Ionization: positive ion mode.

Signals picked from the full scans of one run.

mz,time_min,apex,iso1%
1272.548,15.06,4.8e1,-
723.275,15.06,4.6e1,-
581.426,15.06,4.3e1,58
1310.551,15.06,4.2e1,-
724.271,15.06,3.9e1,-
796.533,15.07,1.6e2,42
690.293,15.07,1.2e2,-
720.281,15.07,9.4e1,-
313.272,15.07,7.8e1,-
628.020,15.07,5.3e1,-
712.306,15.07,5.2e1,-
676.205,15.07,4.0e1,-
138.981,15.08,7.9e1,-
1383.782,15.08,6.1e1,-
501.358,15.08,6.0e1,-
623.728,15.09,1.3e2,-
117.962,15.09,6.3e1,-
628.290,15.09,5.7e1,-
425.384,15.09,4.8e1,-
747.255,15.09,4.0e1,-
809.556,15.09,8.3e1,-
691.458,15.09,4.6e1,-
586.459,15.09,4.1e1,-
991.558,15.10,1.6e2,64
417.297,15.10,4.9e1,-
863.556,15.10,4.8e1,59
716.560,15.10,3.9e1,-
401.203,15.11,1.3e2,46
815.440,15.11,7.5e1,-
497.242,15.11,4.6e1,-
738.500,15.11,3.9e1,-
799.471,15.12,1.7e2,59
808.560,15.12,1.3e2,-
970.620,15.12,1.3e2,54
505.191,15.12,8.3e1,32
402.203,15.12,7.6e1,-
775.528,15.12,5.4e1,-
270.282,15.12,5.1e1,-
711.489,15.12,4.4e1,-
313.275,15.13,1.1e2,-
338.280,15.13,9.7e1,-
496.248,15.13,7.1e1,60
713.370,15.13,7.1e1,-
472.257,15.13,7.0e1,-
791.463,15.13,5.5e1,-
417.301,15.13,5.3e1,-
450.276,15.13,5.2e1,49
649.418,15.13,4.8e1,-
618.426,15.13,4.5e1,-
949.521,15.13,4.3e1,-
984.585,15.13,4.2e1,-
812.431,15.13,4.1e1,-
897.527,15.13,4.1e1,-
813.450,15.13,4.1e1,-
461.323,15.13,4.0e1,-
781.523,15.14,1.4e2,-
720.415,15.14,6.1e1,-
273.260,15.14,5.9e1,-
631.401,15.14,5.6e1,-
819.444,15.14,5.1e1,-
497.250,15.14,4.8e1,-
517.365,15.14,4.6e1,-
759.437,15.15,1.7e2,-
709.481,15.15,1.7e2,47
705.419,15.15,1.0e2,-
754.490,15.15,9.0e1,-
737.487,15.15,7.2e1,-
763.450,15.15,6.8e1,-
607.306,15.15,6.2e1,-
701.442,15.15,6.1e1,-
831.513,15.15,6.0e1,-
399.168,15.15,5.1e1,-
565.423,15.15,4.9e1,-
115.966,15.15,1.2e2,-
765.458,15.15,7.9e1,-
707.467,15.15,7.3e1,-
840.542,15.15,6.1e1,-
433.275,15.15,5.7e1,-
557.392,15.15,5.6e1,-
692.440,15.15,5.1e1,63
144.984,15.15,4.2e1,-
703.290,15.16,1.1e2,-
432.254,15.16,7.6e1,-
472.252,15.16,6.5e1,-
871.418,15.16,5.0e1,-
391.283,15.16,4.5e1,-
449.269,15.17,1.5e2,-
845.494,15.17,1.4e2,63
598.487,15.17,9.5e1,-
636.430,15.17,7.4e1,61
734.488,15.17,4.4e1,-
735.283,15.17,4.2e1,-
263.245,15.17,3.9e1,-
774.524,15.18,1.7e2,-
705.435,15.18,8.5e1,-
182.963,15.18,8.2e1,-
772.509,15.18,4.3e1,-
824.559,15.19,1.6e2,54
571.474,15.19,1.5e2,-
691.300,15.19,1.4e2,-
